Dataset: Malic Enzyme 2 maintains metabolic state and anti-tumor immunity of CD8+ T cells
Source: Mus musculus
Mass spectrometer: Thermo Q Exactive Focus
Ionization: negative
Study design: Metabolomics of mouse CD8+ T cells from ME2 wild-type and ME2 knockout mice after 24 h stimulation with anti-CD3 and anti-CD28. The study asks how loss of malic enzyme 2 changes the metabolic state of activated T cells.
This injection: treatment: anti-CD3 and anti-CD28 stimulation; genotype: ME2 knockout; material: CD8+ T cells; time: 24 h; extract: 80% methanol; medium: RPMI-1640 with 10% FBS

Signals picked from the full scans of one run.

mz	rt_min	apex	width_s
307.113	3.02	9.4e6	5
864.578	3.02	2.8e6	5
840.577	3.03	1.0e7	5
866.593	3.03	5.1e6	5
242.177	3.03	4.5e6	6
94.981	3.08	6.9e6	22
480.311	3.09	5.5e6	8
582.379	3.09	5.1e6	6
554.348	3.12	5.5e6	6
242.177	3.14	7.4e6	5
119.017	3.14	3.6e6	52
94.981	3.15	6.5e6	3
141.017	3.21	8.7e6	6
217.003	3.24	2.4e6	16
141.017	3.28	8.9e6	20
94.981	3.34	5.6e6	4
94.981	3.38	5.8e6	5
146.966	3.40	4.2e6	17
94.981	3.47	4.8e6	9
192.049	3.47	3.0e6	9
307.113	3.54	2.4e6	9
92.928	3.55	3.0e6	5
242.177	3.55	2.4e6	6
141.017	3.57	5.2e6	13
209.950	3.60	5.8e6	5
94.925	3.61	4.5e6	9
92.928	3.66	6.9e6	6
94.925	3.67	4.5e6	6
94.925	3.72	4.1e6	6
92.928	3.86	5.5e6	12
92.928	3.92	5.1e6	4
94.925	3.92	3.6e6	6
92.928	4.11	5.0e6	4
92.928	4.37	4.7e6	11
92.928	4.41	4.4e6	3
92.928	4.53	4.6e6	21
816.534	4.75	2.4e6	14
70.946	5.05	3.2e6	47
70.946	5.13	3.1e6	5
92.928	5.25	4.6e6	39
72.943	5.40	2.9e6	61
92.928	5.54	4.4e6	8
70.946	5.64	4.4e6	14
140.976	5.89	4.0e6	43
195.977	5.89	3.7e6	43
70.946	6.16	4.2e6	6
70.946	6.48	4.4e6	16
70.946	6.53	4.2e6	5
70.946	6.63	4.4e6	9
70.946	6.80	4.7e6	11
140.976	6.80	4.5e6	7
70.946	7.01	4.7e6	8
72.943	7.01	3.8e6	90
70.946	7.14	5.1e6	22
72.943	7.14	3.9e6	29
70.946	7.46	4.7e6	5
193.979	7.50	3.4e6	219
140.976	7.64	4.7e6	88
87.973	7.64	2.6e6	214
92.928	7.79	5.9e6	137
72.943	7.79	4.0e6	29
142.973	7.85	4.7e6	166
195.977	7.87	4.3e6	60
70.946	7.88	4.8e6	29
558.335	7.90	9.8e6	4
508.342	7.90	4.4e6	4
556.319	7.90	3.0e6	5
530.304	7.93	1.5e7	5
480.311	7.93	9.6e6	5
554.348	7.93	3.3e6	5
92.928	7.96	6.4e6	8
94.925	7.99	4.7e6	238
92.928	8.13	7.4e6	11
94.925	8.13	5.0e6	10
72.943	8.13	2.9e6	21
89.025	8.23	5.2e6	5
89.025	8.29	6.1e6	6
92.928	8.31	7.0e6	4
92.928	8.34	7.1e6	9
94.925	8.40	5.1e6	6
89.025	8.43	7.6e6	12
182.930	8.43	4.7e6	3
209.949	8.43	2.8e6	5
184.928	8.45	6.1e6	3
526.167	8.45	2.6e6	9
155.911	8.45	2.5e6	4
89.025	8.51	7.0e6	4
89.025	8.60	8.0e6	6
112.986	8.62	2.6e6	8
89.025	8.74	1.0e7	5
112.986	8.74	2.9e6	7
89.025	8.83	1.0e7	5
89.025	9.00	1.2e7	16
530.111	9.00	3.0e6	12
112.986	9.05	3.4e6	6
89.025	9.08	2.8e7	4
202.988	9.09	4.6e6	51
89.025	9.12	3.8e7	5
89.025	9.14	5.4e7	7
174.956	9.22	4.8e6	40
174.002	9.22	2.6e6	22
89.025	9.25	9.4e7	4
112.986	9.25	3.5e6	21
89.025	9.29	1.0e8	7
187.042	9.29	9.2e6	11
201.038	9.29	6.6e6	15
307.113	9.34	3.3e6	11
188.972	9.35	8.2e6	53
89.025	9.37	6.9e7	6
218.104	9.37	8.4e6	15
202.988	9.41	9.5e6	16
128.036	9.46	8.4e6	5
128.036	9.48	1.1e7	4
127.002	9.48	3.4e6	13
217.004	9.49	1.4e7	18
201.026	9.49	3.6e6	19
141.017	9.52	9.3e6	13
128.036	9.55	2.1e7	5
89.025	9.60	9.4e6	4
128.036	9.61	1.7e7	7
141.017	9.64	9.9e6	16
128.036	9.71	1.5e7	5
124.008	9.74	1.4e7	5
164.072	9.77	4.7e6	14
307.113	9.77	3.9e6	10
89.025	9.78	7.6e6	15
124.008	9.81	1.4e7	20
89.025	9.86	4.7e6	5
128.036	9.87	3.7e6	3
128.036	9.90	1.5e7	3
89.025	9.92	5.0e6	4
89.025	9.98	4.9e6	12
128.036	9.99	5.9e7	7
279.060	9.99	3.6e6	8
129.039	9.99	3.1e6	9
213.013	10.01	2.5e6	5
130.088	10.03	1.4e7	7
141.017	10.04	1.1e7	16
128.036	10.07	2.8e7	5
130.088	10.10	1.6e7	8
141.017	10.10	1.1e7	9
128.036	10.10	6.3e6	3
94.981	10.10	2.6e6	4
89.025	10.13	4.5e6	4
94.981	10.15	2.7e6	7
130.088	10.16	1.7e7	10
124.008	10.16	9.3e6	11
94.981	10.18	2.7e6	8
89.025	10.22	4.4e6	6
124.008	10.24	9.3e6	10
130.088	10.25	9.5e6	10
141.017	10.28	1.2e7	7
89.025	10.30	4.0e6	9
89.025	10.33	4.3e6	6
141.017	10.35	1.2e7	5
141.017	10.48	1.4e7	4
89.025	10.48	4.6e6	11
217.004	10.54	1.3e7	17
130.088	10.54	1.2e7	3
141.017	10.56	1.5e7	5
130.088	10.60	1.2e7	12
217.004	10.66	1.7e7	7
141.017	10.71	1.8e7	10
217.004	10.72	2.0e7	5
89.025	10.72	5.0e6	17
217.004	10.82	2.6e7	5
127.002	10.83	2.8e6	15
141.017	10.85	1.9e7	7
201.026	10.85	7.0e6	68
89.025	10.85	5.2e6	13
202.988	10.85	3.8e6	66
215.033	10.85	2.8e6	15
124.008	10.92	1.6e7	13
124.008	10.94	1.6e7	5
141.017	10.98	1.7e7	5
89.025	10.98	4.7e6	5
217.004	11.07	2.2e7	6
141.017	11.07	1.8e7	6
89.025	11.12	5.4e6	9
127.001	11.12	2.4e6	6
124.008	11.18	7.5e6	6
141.017	11.23	1.9e7	6
141.017	11.30	1.8e7	5
127.001	11.30	2.4e6	12
89.025	11.32	5.5e6	11
217.004	11.33	2.5e7	15
124.008	11.41	1.7e7	4
141.017	11.42	1.9e7	4
217.003	11.45	2.5e7	12
89.025	11.45	5.6e6	9
124.008	11.53	2.6e7	5
141.017	11.53	1.8e7	9
255.233	11.58	8.2e6	308
283.265	11.58	4.5e6	310
124.008	11.59	2.3e7	3
128.036	11.59	4.3e6	10
124.008	11.64	2.7e7	4
89.025	11.67	5.5e6	10
124.008	11.71	4.0e7	4
271.004	11.71	3.5e6	8
124.008	11.74	3.8e7	7
116.072	11.74	2.8e6	5
287.053	11.77	2.5e6	5
141.017	11.79	1.6e7	9
89.025	11.88	5.7e6	15
141.017	11.91	1.6e7	5
181.072	11.91	4.4e6	12
89.025	11.93	6.2e6	4
141.017	12.08	1.5e7	4
89.025	12.08	7.7e6	12
181.072	12.08	6.0e6	19
179.057	12.09	1.1e7	17
89.025	12.15	8.0e6	4
215.033	12.17	6.6e6	36
89.025	12.18	8.2e6	14
113.025	12.18	3.1e6	20
179.057	12.20	1.3e7	19
71.014	12.20	3.2e6	24
114.056	12.26	4.7e6	5
117.020	12.26	3.9e6	9
114.056	12.34	6.2e6	10
141.017	12.37	1.4e7	12
117.020	12.37	3.7e6	10
71.014	12.37	3.0e6	7
71.014	12.40	2.4e6	6
89.025	12.44	6.7e6	29
94.981	12.44	2.4e6	3
94.981	12.61	3.4e6	23
117.020	12.73	2.8e6	14
94.981	12.89	3.3e6	26
141.017	12.97	1.1e7	7
141.017	13.11	1.1e7	15
115.004	13.15	1.1e7	8
71.014	13.15	4.8e6	9
133.015	13.22	7.6e6	6
306.077	13.26	1.8e7	37
117.019	13.26	3.3e6	5
328.059	13.26	2.9e6	37
94.981	13.30	2.8e6	14
130.051	13.30	2.6e6	8
132.030	13.33	6.2e6	23
73.030	13.33	3.4e6	9
133.015	13.35	1.0e7	10
88.041	13.41	2.4e6	4
133.014	13.45	1.2e7	9
130.051	13.49	6.2e6	11
88.041	13.49	3.9e6	10
146.046	13.54	8.4e6	41
141.017	13.56	1.2e7	10
174.993	13.56	2.4e6	16
133.014	13.58	1.7e7	15
217.003	13.62	1.7e7	10
130.051	13.62	3.1e6	10
117.020	13.66	6.2e6	6
141.017	13.70	1.1e7	12
89.025	13.70	4.7e6	8
174.993	13.70	2.9e6	9
141.017	13.75	9.6e6	5
217.003	13.79	1.8e7	9
89.025	13.79	4.8e6	23
174.993	13.79	2.8e6	9
74.025	13.85	5.7e6	6
89.025	13.85	5.2e6	5
304.061	13.85	2.8e6	15
115.004	13.92	4.0e7	5
145.062	13.92	2.1e7	9
128.035	13.92	5.9e6	4
133.014	13.94	3.8e8	5
146.046	13.94	8.5e7	6
134.018	13.94	1.6e7	8
102.056	13.94	6.0e6	6
168.028	13.94	4.9e6	5
315.081	13.94	3.1e6	5
244.014	13.94	2.7e6	6
306.077	13.96	1.2e8	7
115.004	13.96	4.6e7	7
328.059	13.96	8.8e6	5
89.025	13.96	8.1e6	9
71.014	13.96	7.0e6	8
272.089	13.96	3.8e6	7
72.993	13.96	2.6e6	8
131.046	13.98	6.6e6	5
132.030	14.00	1.9e7	4
344.033	14.00	1.1e7	7
156.991	14.03	2.5e7	5
104.035	14.03	3.7e6	10
267.964	14.07	1.2e7	10
141.017	14.07	1.1e7	10
88.041	14.07	6.8e6	7
89.025	14.07	6.8e6	32
169.986	14.07	3.9e6	7
303.024	14.07	2.9e6	7
251.990	14.07	2.6e6	8
378.936	14.07	2.4e6	7
132.030	14.09	7.5e7	7
115.004	14.09	6.6e6	7
156.991	14.12	4.5e7	6
217.003	14.12	1.8e7	41
242.080	14.12	8.3e6	6
316.117	14.12	6.7e6	6
214.049	14.19	1.1e7	7
321.088	14.19	7.1e6	7
359.044	14.19	3.7e6	6
606.076	14.21	6.3e6	6
644.031	14.21	3.2e6	6
302.534	14.21	2.7e6	7
96.960	14.23	4.1e6	6
330.871	14.28	3.8e6	7
232.893	14.28	2.5e6	5
156.991	14.33	7.5e7	13
142.975	14.33	6.3e6	19
352.946	14.33	4.5e6	14
254.968	14.33	3.9e6	15
408.912	14.33	3.1e6	12
310.935	14.33	2.9e6	15
450.923	14.33	2.4e6	12
294.903	14.35	3.9e6	17
392.881	14.35	3.7e6	15
565.049	14.37	6.1e6	6
354.062	14.37	3.5e6	6
603.005	14.37	2.6e6	5
540.055	14.41	6.1e6	8
662.103	14.41	4.8e6	8
338.067	14.43	6.7e6	6
174.993	14.43	3.1e6	37
376.023	14.43	2.4e6	5
179.057	14.45	1.0e7	8
133.014	14.45	9.4e6	9
94.981	14.45	3.3e6	30
239.078	14.45	3.1e6	10
96.970	14.45	3.0e6	5
141.017	14.47	3.7e7	5
337.083	14.47	3.4e6	5
445.054	14.50	7.4e6	5
200.955	14.52	8.3e6	5
232.903	14.52	3.6e6	6
78.959	14.54	1.3e8	11
127.001	14.54	1.2e7	6
352.862	14.54	3.4e6	7
276.867	14.54	3.2e6	7
472.821	14.54	3.0e6	6
174.947	14.54	2.8e6	10
374.844	14.54	2.7e6	7
494.803	14.54	2.4e6	7
194.947	14.56	3.2e7	7
176.936	14.56	3.1e7	7
314.906	14.56	2.1e7	7
434.865	14.56	9.6e6	6
554.824	14.56	5.8e6	6
412.883	14.56	3.9e6	6
532.842	14.56	2.6e6	5
296.895	14.56	2.4e6	7
516.785	14.56	2.4e6	6
96.970	14.58	4.1e8	8
78.959	14.58	1.2e8	7
216.929	14.58	6.8e7	7
198.918	14.58	4.5e7	7
336.888	14.58	4.1e7	7
298.932	14.58	2.6e7	8
358.870	14.58	2.4e7	8
456.847	14.58	2.4e7	7
478.829	14.58	2.3e7	6
500.811	14.58	1.8e7	6
318.877	14.58	1.3e7	7
576.806	14.58	1.2e7	6
340.859	14.58	9.6e6	7
598.788	14.58	8.9e6	7
620.770	14.58	8.2e6	6
426.023	14.58	6.4e6	6
718.747	14.58	3.3e6	5
418.891	14.58	3.1e6	8
762.711	14.58	3.0e6	6
696.765	14.58	2.9e6	5
740.729	14.58	2.9e6	5
489.820	14.58	2.8e6	6
538.809	14.58	2.8e6	5
141.017	14.60	3.3e8	7
260.893	14.60	3.6e7	8
238.911	14.60	3.0e7	9
320.914	14.60	1.6e7	8
380.852	14.60	1.6e7	7
522.793	14.60	1.0e7	7
280.921	14.60	9.6e6	9
440.873	14.60	9.5e6	7
164.957	14.60	8.7e6	11
642.752	14.60	6.4e6	7
220.900	14.60	5.2e6	8
451.823	14.60	3.8e6	5
664.734	14.60	3.8e6	7
328.880	14.60	3.6e6	9
402.834	14.60	3.4e6	8
462.814	14.60	3.1e6	6
284.916	14.60	2.9e6	10
440.832	14.60	2.7e6	6
511.802	14.60	2.6e6	6
432.845	14.60	2.4e6	6
178.973	14.62	1.0e8	11
342.896	14.62	3.9e7	8
260.976	14.62	3.5e7	14
484.837	14.62	1.5e7	8
